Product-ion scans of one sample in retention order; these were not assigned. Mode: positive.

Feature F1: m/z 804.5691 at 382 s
99.0758 24
101.0913 18
115.0723 20
117.0874 77
157.1008 25
175.1301 40
186.1226 66
215.1437 38
233.1729 41
244.1655 70
273.1858 26
331.2310 29
389.2500 24
447.2896 22
505.3393 36
563.3751 27
621.4240 23
737.4955 21
800.5317 21
801.0333 22
801.5656 100
802.5783 50

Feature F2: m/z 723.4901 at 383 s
327.0823 2
383.1446 7
384.1432 3
439.2064 10
440.2047 2
495.2664 27
496.2716 6
551.3286 33
552.3281 9
553.3361 2
607.3911 50
608.3943 16
609.4057 4
663.4542 100
664.4562 38
665.4614 11
666.4443 1
685.4349 20
686.4391 7
687.4280 1
721.5627 1

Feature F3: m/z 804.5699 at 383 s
99.0760 19
117.0855 31
175.1324 25
186.1212 43
206.1371 15
215.1439 30
233.1735 19
244.1651 53
273.1844 37
302.2057 16
302.7120 15
389.2586 21
447.2975 19
505.3386 19
563.3791 30
621.4156 21
679.4609 24
737.4971 20
800.5298 19
801.0355 27
801.5666 100
802.5734 46

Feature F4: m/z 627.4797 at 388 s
81.0264 6
85.0951 8
95.0848 7
185.1355 5
243.1734 7
256.2600 5
307.2635 6
313.2610 7
314.2714 6
314.3140 6
479.0014 8
564.4860 11
608.0978 4
624.0337 100
624.4201 6
624.4820 5
624.5251 10
625.0347 13
625.4274 13
625.4794 5
625.9182 6
627.4753 75

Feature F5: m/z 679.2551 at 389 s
99.0749 6
175.1320 5
186.1223 7
247.8314 8
273.1837 4
299.2913 4
305.8796 6
337.1040 52
338.1066 10
365.1376 100
366.1382 21
409.2649 5
409.7655 4
438.2867 8
438.7880 5
447.2897 4
467.3103 5
467.8092 5
495.3225 4
496.3290 4
554.3715 5
677.4928 12

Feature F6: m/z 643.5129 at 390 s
117.0812 1
159.0030 1
166.1148 1
253.1105 1
283.2581 1
353.3170 1
365.1452 1
365.1836 1
391.3080 1
397.3733 1
415.2699 1
442.2896 1
445.3418 1
478.3690 1
532.0173 1
601.4892 1
610.9697 1
640.4454 3
640.5142 1
640.9360 4
641.4907 5
643.5107 100

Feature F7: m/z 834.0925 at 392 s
99.0760 73
101.0915 78
117.0871 41
175.1329 83
186.1204 100
215.1459 62
233.1750 48
244.1654 68
273.1866 84
302.7172 44
331.2238 74
331.7309 44
387.2350 40
447.2969 51
503.3193 47
505.3430 79
563.3758 94
621.4111 40
737.5050 47
795.5434 49
830.5620 55
831.6129 69

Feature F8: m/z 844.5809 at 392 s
87.0395 3
123.0770 2
175.1319 3
193.0531 1
215.1438 2
244.1607 3
273.1807 2
387.2420 2
448.2905 2
506.3491 1
545.3654 1
679.4480 3
800.8997 1
841.5814 7
841.9147 8
842.1021 4
842.2470 9
842.4819 3
842.5923 11
842.7496 1
842.9167 5
844.5810 100

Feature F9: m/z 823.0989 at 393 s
87.0401 19
99.0758 38
108.0834 37
115.0728 23
117.0871 84
137.1039 57
157.1216 29
159.1396 14
166.1276 38
175.1326 69
195.1455 30
204.1517 45
224.1691 14
233.1733 100
234.1778 12
262.1989 36
291.2186 28
311.2286 12
349.2558 12
367.2654 12
425.3065 11
819.5874 11

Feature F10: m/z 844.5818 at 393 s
87.0389 2
99.0744 2
117.0880 4
157.1208 2
158.1281 1
175.1274 2
186.1227 3
215.1494 1
233.1735 2
273.1882 1
323.2677 1
679.4561 2
737.4999 2
841.5263 3
841.5875 4
841.6880 2
841.9142 4
842.0955 8
842.2515 4
842.5916 7
842.9117 2
844.5798 100

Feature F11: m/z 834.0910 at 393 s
99.0762 35
101.0920 31
117.0893 42
157.1016 27
175.1321 56
186.1234 88
215.1443 71
233.1769 39
244.1664 100
273.1848 76
302.2067 67
331.2241 30
389.2568 31
447.2927 54
505.3315 43
563.3757 49
621.4205 43
679.4585 43
737.5060 52
795.5444 25
830.0541 38
831.6038 34

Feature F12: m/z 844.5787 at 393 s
115.0728 3
175.1302 2
186.1428 1
233.1772 3
234.1762 2
302.2061 2
309.2747 1
331.2181 2
371.2310 1
447.2969 1
505.3385 1
563.3748 2
679.4636 2
737.5067 1
840.6536 2
841.2399 2
841.5735 4
841.9195 6
842.1052 6
842.2484 3
842.6071 8
844.5804 100

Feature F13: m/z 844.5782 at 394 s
117.0947 2
175.1317 3
186.1259 3
215.1519 3
244.1681 2
389.2495 2
389.7844 2
447.2866 3
505.3308 2
563.3630 2
621.4183 3
679.4644 2
737.5074 2
840.6462 2
841.5634 4
841.6487 2
841.9169 7
842.0920 4
842.2404 3
842.2817 2
842.6034 7
844.5805 100

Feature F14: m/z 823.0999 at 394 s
87.0406 13
99.0745 23
101.0921 16
108.0828 51
115.0717 35
117.0884 87
137.1044 51
157.1205 25
159.1362 12
166.1273 37
173.1161 10
175.1297 100
195.1471 11
204.1543 32
233.1760 80
262.1965 20
291.2176 33
320.2370 17
349.2589 13
350.2627 13
378.7824 13
425.3084 14

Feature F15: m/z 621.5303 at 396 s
85.0971 35
99.1134 21
101.0925 17
113.1296 26
117.0884 52
127.1455 24
141.1613 21
155.1774 10
175.1323 20
197.2255 56
198.2278 6
233.1758 10
251.1871 6
255.2687 96
256.2714 18
313.3108 100
314.3130 21
371.3540 15
477.9922 6
540.0073 13
558.0165 5
621.5301 32

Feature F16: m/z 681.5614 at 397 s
85.0961 8
101.0934 6
108.0827 7
117.0879 19
141.1636 11
175.1307 23
197.2268 17
233.1747 11
255.2689 33
256.2732 9
313.3120 43
314.3127 9
337.1039 55
338.1063 16
365.1360 100
366.1405 21
371.3487 16
372.3578 8
621.5305 65
622.5297 19
661.4435 6
679.5399 7

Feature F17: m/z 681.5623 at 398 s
99.0766 7
108.0832 12
117.0884 36
127.1456 9
175.1301 14
197.2234 16
233.1772 8
251.1856 8
255.2687 49
256.2724 8
313.3097 52
314.3148 15
337.1057 60
338.1121 11
365.1362 100
366.1385 26
367.1419 8
371.3496 12
621.5298 79
622.5385 28
679.4457 7
679.5314 13

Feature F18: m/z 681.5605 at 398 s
85.0986 12
87.0409 7
108.0837 7
113.1273 8
115.0717 10
117.0872 31
175.1310 24
197.2263 17
233.1772 15
255.2680 37
256.2669 7
313.3111 41
314.3159 10
337.1052 55
338.1078 13
365.1369 100
366.1378 20
371.3539 10
621.5292 57
622.5322 22
623.5327 7
679.5497 23

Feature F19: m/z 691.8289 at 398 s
97.0611 17
99.0767 17
108.0822 100
115.0687 19
117.0891 99
166.1262 49
175.1302 35
176.1337 20
186.1212 22
195.8034 21
206.1414 24
215.1473 63
233.1730 49
235.1654 18
243.1711 20
253.8471 18
407.3048 25
505.3364 24
521.3804 83
522.4016 24
619.4178 18
621.5248 20

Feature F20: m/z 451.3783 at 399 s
82.0474 3
85.0966 6
113.1386 3
117.0865 7
123.0202 5
133.9642 4
175.1125 3
199.0768 10
200.0769 3
208.1704 3
209.0788 3
255.1618 4
282.1025 4
291.1531 4
325.1115 4
328.2782 4
352.9568 3
372.3756 4
389.1797 3
408.1495 3
410.3410 3
451.3781 100

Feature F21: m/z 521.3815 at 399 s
101.0559 3
121.0998 3
156.1299 3
213.1504 4
217.0950 3
250.1061 3
250.2511 4
327.2505 5
347.1801 4
349.2307 3
355.2782 8
356.2891 7
377.2675 7
395.2915 4
403.2410 6
423.3763 3
441.2790 3
459.3063 6
518.3821 3
519.3245 3
519.3450 3
521.3851 100

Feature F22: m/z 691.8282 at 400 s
99.0768 38
101.0905 28
108.0848 49
117.0882 97
137.1045 46
157.1189 38
166.1246 32
175.1315 100
186.1240 46
195.1467 50
195.8025 31
204.1540 19
215.1454 31
233.1758 65
291.2219 26
302.2025 22
387.2313 31
447.2981 26
505.3310 56
521.3859 33
523.3926 20
621.4318 24

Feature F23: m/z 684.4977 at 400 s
87.0401 13
108.0829 47
115.0734 25
117.0877 79
118.0926 14
137.1057 33
157.1204 13
166.1265 28
175.1308 100
195.1458 24
233.1732 36
255.2675 17
291.2170 23
313.3084 14
337.1086 19
349.2661 16
366.1460 18
367.1453 20
621.5259 23
622.5488 12
681.5172 17
681.5638 14

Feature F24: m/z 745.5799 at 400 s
113.1284 2
158.0593 3
160.0909 2
163.1110 2
225.1369 2
283.2714 7
323.2702 3
337.1129 2
357.3324 3
407.3684 3
434.2286 2
435.2899 2
471.3324 2
583.2765 2
590.8862 3
631.5173 2
689.1219 2
720.0334 2
742.5529 4
742.6359 3
743.5546 9
745.5802 100

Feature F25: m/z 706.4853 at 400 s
115.0738 4
117.0889 10
175.1210 4
175.1345 6
186.1212 5
233.1772 6
273.1850 6
350.2145 4
364.2710 4
365.1371 100
366.1385 24
367.1364 3
367.2089 4
389.2533 4
438.2831 4
612.9105 5
702.5499 5
703.5052 6
703.5571 13
704.4967 5
704.8328 3
706.4843 50

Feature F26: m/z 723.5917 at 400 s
127.1496 36
175.1272 40
255.2701 44
262.2540 75
299.2941 100
310.8651 23
357.3332 48
411.3515 30
439.2059 26
495.2568 30
546.5281 43
551.3217 37
607.3900 28
663.4504 93
664.4639 76
665.4582 37
680.2850 27
685.4256 37
708.5927 60
720.5340 35
721.4941 28
721.5564 89

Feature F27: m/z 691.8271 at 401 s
81.0271 21
99.0765 47
101.0938 44
108.0819 66
115.0725 33
117.0880 85
137.1030 60
157.1183 42
166.1247 54
175.1293 85
195.1517 24
195.8022 26
215.1463 24
224.1673 22
233.1749 100
273.1917 24
291.2259 33
447.2959 32
505.3337 27
563.3748 37
679.4510 21
689.5007 24

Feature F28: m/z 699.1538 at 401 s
115.0734 42
137.1056 46
228.8172 47
233.1763 56
247.8258 100
267.1790 55
273.1844 52
286.8691 41
291.2239 50
332.2150 42
355.2822 44
380.2464 78
389.2487 55
408.2596 41
409.2704 52
409.7711 49
447.2957 78
467.3086 55
505.3341 96
679.4589 61
696.4673 42
697.5556 89

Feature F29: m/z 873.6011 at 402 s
115.0712 2
117.0865 3
186.1200 3
233.1481 2
233.1774 3
305.2555 2
313.2014 3
318.2174 2
361.2486 2
394.2081 2
505.3327 3
531.8569 2
603.4055 2
604.4164 2
679.4442 2
737.4904 4
824.2169 2
836.3835 2
870.6826 3
871.1161 5
871.6348 2
873.6018 100

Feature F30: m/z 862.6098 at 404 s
117.0878 44
157.1182 42
175.1295 57
186.1256 37
215.1447 56
233.1738 44
244.1643 68
273.1884 100
302.2104 40
331.2291 60
360.2463 30
389.2581 42
447.2953 34
505.3380 65
563.3779 40
621.4179 71
679.4567 60
737.4953 32
795.5410 43
853.5858 30
859.0831 63
859.5787 66

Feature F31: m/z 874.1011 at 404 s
117.0878 2
233.1795 1
244.1728 1
273.1965 1
302.2134 1
389.2373 2
389.2700 2
563.3789 2
619.4172 2
621.4204 2
679.4531 1
712.5961 1
718.7840 1
721.5043 1
795.5490 2
870.6730 2
871.1143 8
871.3899 1
871.6303 4
872.1336 5
872.5920 9
874.0994 100

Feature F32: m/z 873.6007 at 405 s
186.1299 2
233.1750 3
289.2188 1
313.1968 1
331.2096 1
389.2530 2
447.2940 2
563.3693 1
564.3884 1
622.4174 1
658.4980 1
679.4562 2
737.5234 1
785.5354 1
807.6558 1
862.6199 1
869.6851 1
870.4094 2
870.6127 2
871.1247 5
871.6204 6
873.6013 100

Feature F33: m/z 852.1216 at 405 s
87.0388 14
99.0773 40
101.0870 18
108.0838 53
115.0728 29
117.0880 100
118.0919 15
137.1051 59
157.1236 58
159.1364 21
166.1213 22
175.1316 96
195.1464 25
204.1534 68
224.1748 19
233.1749 73
234.1799 23
262.1944 69
291.2155 48
321.2383 15
349.2586 18
541.3939 17

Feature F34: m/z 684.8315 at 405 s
85.0992 10
87.0410 12
101.0931 16
108.0831 36
115.0732 17
117.0872 100
118.0901 24
137.1062 21
157.1215 25
166.1249 23
175.1312 74
195.1482 9
204.1528 21
231.1567 9
233.1770 39
234.1766 10
291.2205 23
313.3062 17
315.3201 9
338.1161 10
366.1415 12
681.5509 13

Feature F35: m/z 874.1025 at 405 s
99.0772 2
117.0842 3
200.1529 1
204.1558 1
233.1737 3
244.1666 2
302.2094 3
389.2657 2
447.2911 2
505.3323 2
563.3795 2
679.4534 2
737.5107 3
738.5113 2
795.5384 3
814.5351 1
853.5834 1
869.6699 3
871.1200 3
871.6282 7
872.1224 4
874.1008 100

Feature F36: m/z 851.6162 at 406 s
87.0409 20
99.0787 28
108.0817 16
115.0731 23
117.0875 66
137.1035 49
157.1188 19
166.1260 54
175.1342 51
204.1519 40
233.1751 100
262.1958 52
291.2171 29
309.2248 13
320.2348 29
347.2541 13
349.2629 28
378.7893 17
407.2856 13
483.3464 11
599.4386 18
851.6153 12

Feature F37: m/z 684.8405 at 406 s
79.0619 14
87.0391 21
99.0778 25
101.0925 21
108.0830 74
115.0728 28
117.0878 100
118.0879 15
137.1032 24
157.1190 17
166.1277 28
175.1315 81
176.1340 19
195.1470 15
233.1741 83
291.2178 20
313.3128 13
314.3224 25
367.1477 18
681.5671 22
682.5442 14
682.5994 15

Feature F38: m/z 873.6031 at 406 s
81.0644 2
101.0905 2
175.1335 2
239.7980 2
244.1683 2
246.0281 2
247.8270 2
331.2135 2
389.2748 3
505.3468 2
563.3770 2
621.3722 2
621.4121 2
737.4956 2
795.5264 2
795.5748 2
863.6179 2
870.0501 2
871.1282 6
871.6274 11
871.6865 4
873.6014 100

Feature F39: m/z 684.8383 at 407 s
85.0960 31
87.0405 45
99.0776 37
101.0927 22
108.0827 43
113.1331 16
115.0728 36
117.0877 100
118.0905 19
127.1433 16
137.1054 32
166.1256 24
175.1312 68
215.1650 17
233.1765 59
255.2695 36
256.2750 39
291.2116 17
313.3092 45
314.3133 31
315.3156 25
681.5701 19

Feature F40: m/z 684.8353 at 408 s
85.0961 26
99.1105 14
108.0829 22
115.0718 33
117.0884 100
137.1036 21
157.1210 24
166.1232 21
175.1316 76
176.1366 15
197.2248 20
198.2293 27
204.1513 19
233.1738 50
255.2683 28
256.2723 31
257.2748 20
291.2127 26
313.3120 21
314.3152 37
315.3176 17
681.5753 19

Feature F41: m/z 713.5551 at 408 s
99.0758 4
108.0818 7
117.0883 7
137.1007 4
186.1257 6
196.1329 4
215.1492 9
224.1689 6
227.1934 6
244.1653 5
294.3140 5
299.2802 4
305.0980 5
710.1290 5
710.4686 9
710.5524 7
710.6104 4
711.1259 5
711.4717 4
711.5660 10
711.6058 8
713.5532 100

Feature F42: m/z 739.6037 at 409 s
85.0970 20
99.1139 8
113.1282 21
117.0892 23
127.1452 7
141.1625 12
197.2250 34
198.2315 14
233.1728 15
251.1789 10
255.2692 55
256.2664 15
291.2166 12
313.3090 99
314.3142 19
331.3274 8
371.3508 24
372.3564 20
679.5692 100
680.5773 35
736.4965 8
737.5682 7

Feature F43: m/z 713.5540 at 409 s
117.0886 7
137.1052 4
157.1052 4
157.1205 5
175.1292 8
215.1494 5
233.1738 7
397.3420 3
447.2878 3
505.3367 3
541.8209 3
621.4126 4
633.4603 3
679.4670 4
709.5374 3
710.4647 6
710.6108 3
710.8140 3
711.1339 7
711.4663 4
711.5629 8
713.5543 100

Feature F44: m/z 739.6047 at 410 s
83.0817 6
101.0913 12
113.1265 9
117.0887 14
155.1791 8
175.1317 10
197.2235 24
206.1421 5
233.1717 6
255.2702 52
256.2710 9
273.1785 6
313.3111 94
314.3096 12
371.3531 28
389.3607 9
679.4806 5
679.5688 100
680.5769 43
681.5780 5
737.5927 9
739.5977 5

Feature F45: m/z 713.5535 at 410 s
87.0408 5
117.0887 8
157.1216 4
195.1471 5
227.1976 5
228.2029 5
233.1765 4
235.1602 5
438.3029 4
445.2685 4
505.3464 4
621.4225 8
622.4269 4
679.4593 5
710.1447 5
710.4591 7
710.7922 11
711.3675 6
711.5605 18
711.7836 4
711.8423 5
713.5548 100

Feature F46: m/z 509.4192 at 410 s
81.0664 5
97.0968 6
105.0323 5
117.0898 6
139.9904 9
155.1734 7
179.1359 5
215.0951 8
290.1404 6
297.1419 9
320.0064 6
359.0798 6
371.7829 6
410.3453 5
466.0742 8
467.3607 10
482.2607 6
485.8181 9
489.4301 5
489.8195 13
507.2883 8
509.4205 100

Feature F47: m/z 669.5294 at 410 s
108.0840 2
151.1116 2
175.1351 3
191.7780 2
193.0884 4
203.0942 2
217.1018 3
280.1454 3
321.2476 2
325.2015 4
337.1060 4
355.3049 2
365.1253 3
366.1355 4
475.3193 4
628.4497 2
637.4370 2
666.4200 2
666.5847 4
667.5035 4
667.5411 8
669.5273 100

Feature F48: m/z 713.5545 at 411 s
108.0827 5
117.0864 5
137.1013 10
159.1364 5
166.1257 13
175.1318 16
259.1721 6
261.1352 5
302.2054 4
337.0996 8
389.2506 8
563.3452 5
679.4574 7
710.1400 5
710.4686 9
710.8031 8
711.1387 13
711.4152 5
711.4629 8
711.5688 24
711.8134 12
713.5522 100

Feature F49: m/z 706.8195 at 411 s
81.0252 2
87.0400 3
108.0819 3
115.0740 2
117.0867 2
157.1172 3
175.1293 6
227.1978 5
283.2633 2
349.2632 2
365.1357 24
366.1392 5
380.2376 2
407.3148 2
505.3410 2
702.5591 18
703.5597 100
703.6427 2
704.4961 2
704.5618 25
704.8529 2
706.8128 20

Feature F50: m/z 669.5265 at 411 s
166.1357 2
223.1659 1
233.1555 2
239.9242 2
260.1100 2
325.1985 3
352.2653 2
360.2481 1
365.1378 2
404.8520 1
443.7946 2
585.4119 2
610.2882 2
643.5853 3
653.1009 2
666.5307 2
666.6368 1
666.7944 2
666.9742 2
667.5007 2
667.5568 7
669.5283 100

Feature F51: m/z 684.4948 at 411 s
85.0964 9
108.0826 61
115.0719 21
117.0873 100
118.0904 17
137.1050 24
157.1206 15
166.1264 24
175.1306 67
176.1364 12
204.1546 8
231.1509 8
233.1747 39
273.2014 8
291.2172 17
313.3010 8
338.1129 8
366.1452 16
367.1460 11
407.2983 8
483.3595 12
681.5657 18

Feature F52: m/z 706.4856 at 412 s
87.0408 4
101.0928 4
115.0775 5
117.0873 14
157.1194 5
175.1319 14
227.2029 9
233.1172 5
233.1766 5
252.1495 7
283.2666 8
365.1350 54
366.1377 13
389.2607 4
409.2658 4
437.7851 4
621.4190 4
702.5571 80
703.5566 97
704.5620 20
704.8297 6
706.4845 100

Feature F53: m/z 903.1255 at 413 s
174.0704 3
175.1314 5
228.2044 5
233.1684 3
273.1917 5
399.0910 3
533.8436 3
621.4181 7
679.4269 5
679.4765 4
737.5276 4
853.6371 3
895.3230 4
899.1343 4
899.6343 5
899.9496 4
900.1414 14
900.6384 13
901.1823 4
901.5626 4
901.6224 37
903.1206 100

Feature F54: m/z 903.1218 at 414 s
233.1736 2
245.1736 2
273.1918 3
279.1926 2
291.1554 2
418.7940 2
447.2905 4
447.8017 2
470.4915 2
490.3211 2
621.4227 3
679.4629 2
854.6004 2
878.1917 2
899.6641 6
899.9576 2
900.1432 8
900.2885 2
900.6434 17
901.1613 6
901.6115 19
903.1238 100

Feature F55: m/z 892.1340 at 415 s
99.0769 34
101.0926 46
117.0886 55
157.1229 41
175.1318 55
186.1213 45
206.1397 26
215.1433 33
233.1788 33
244.1662 100
273.1872 56
331.2279 58
360.2470 46
429.2838 28
447.2916 34
476.3291 29
505.3390 34
563.3829 32
621.4259 35
679.4561 50
737.4946 34
888.5953 40

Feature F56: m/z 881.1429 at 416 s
101.0926 35
108.0827 38
115.0714 15
117.0865 49
133.0836 18
137.1036 46
157.1201 27
166.1265 36
175.1334 93
195.1469 26
204.1520 27
217.1071 27
233.1754 100
253.1944 20
262.1989 53
291.2110 50
367.2633 21
407.3062 21
425.3147 18
465.3466 16
483.3530 16
773.5625 16

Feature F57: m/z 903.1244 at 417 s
117.0855 1
145.9801 2
165.0859 1
186.1241 3
215.1439 2
447.2919 2
448.2991 1
505.3410 2
506.3380 2
563.3738 1
617.3639 1
621.4197 4
622.0294 1
737.4942 2
795.5539 2
796.5253 1
829.9244 2
900.1471 15
900.6568 9
901.1368 5
901.4767 2
903.1226 100

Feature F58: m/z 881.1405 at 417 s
87.0401 19
97.0616 18
99.0768 23
101.0921 42
108.0839 14
115.0729 36
117.0876 74
137.1039 22
157.1220 21
159.1391 14
175.1318 90
204.1530 31
217.1037 23
233.1741 100
262.1946 63
262.7056 19
291.2152 37
292.2201 23
320.7406 15
378.2781 19
425.3100 18
483.3562 18

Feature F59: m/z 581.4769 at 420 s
97.1007 2
181.1615 3
193.0302 2
209.0081 2
261.1132 3
267.1465 2
268.0784 3
281.2506 2
283.2533 4
295.0672 2
308.9475 3
411.3606 5
412.3716 3
466.2855 3
509.8434 3
533.4317 2
558.0148 3
559.0232 2
565.5322 3
578.6636 4
579.6580 5
581.4749 100

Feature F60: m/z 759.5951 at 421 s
755.6406 2
759.5957 100

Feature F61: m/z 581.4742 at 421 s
144.0909 2
159.1456 2
176.1453 2
177.1268 2
195.0404 2
223.0622 2
227.1929 2
251.0399 4
265.1509 2
266.1337 2
267.1602 2
283.2269 2
296.2639 2
338.1759 3
411.3629 12
412.3641 3
572.3485 2
578.6679 5
579.3605 4
579.4909 2
579.6564 4
581.4744 100

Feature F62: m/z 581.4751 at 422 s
129.0500 2
157.1214 3
163.1460 2
221.0773 2
233.0045 2
238.1227 2
250.2543 3
254.9593 2
352.1209 3
395.3742 5
407.3592 3
411.3694 10
412.3712 6
413.3678 5
433.7755 3
558.0361 3
561.2877 3
563.5286 2
578.6601 9
579.4839 3
579.6667 7
581.4758 100

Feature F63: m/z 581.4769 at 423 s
83.0790 3
121.0981 3
137.1314 3
181.0445 6
189.1124 5
251.0544 4
262.2516 10
265.1408 5
295.1499 3
300.2809 4
345.0408 4
395.3731 9
411.3607 10
413.3826 4
435.2371 3
544.5021 4
562.5143 5
564.5212 3
578.6680 17
579.3599 3
579.5327 10
581.4778 100

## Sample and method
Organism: Homo sapiens
MS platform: maXis
Clinical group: healthy
Material: skin
Project: DrugMetabolism
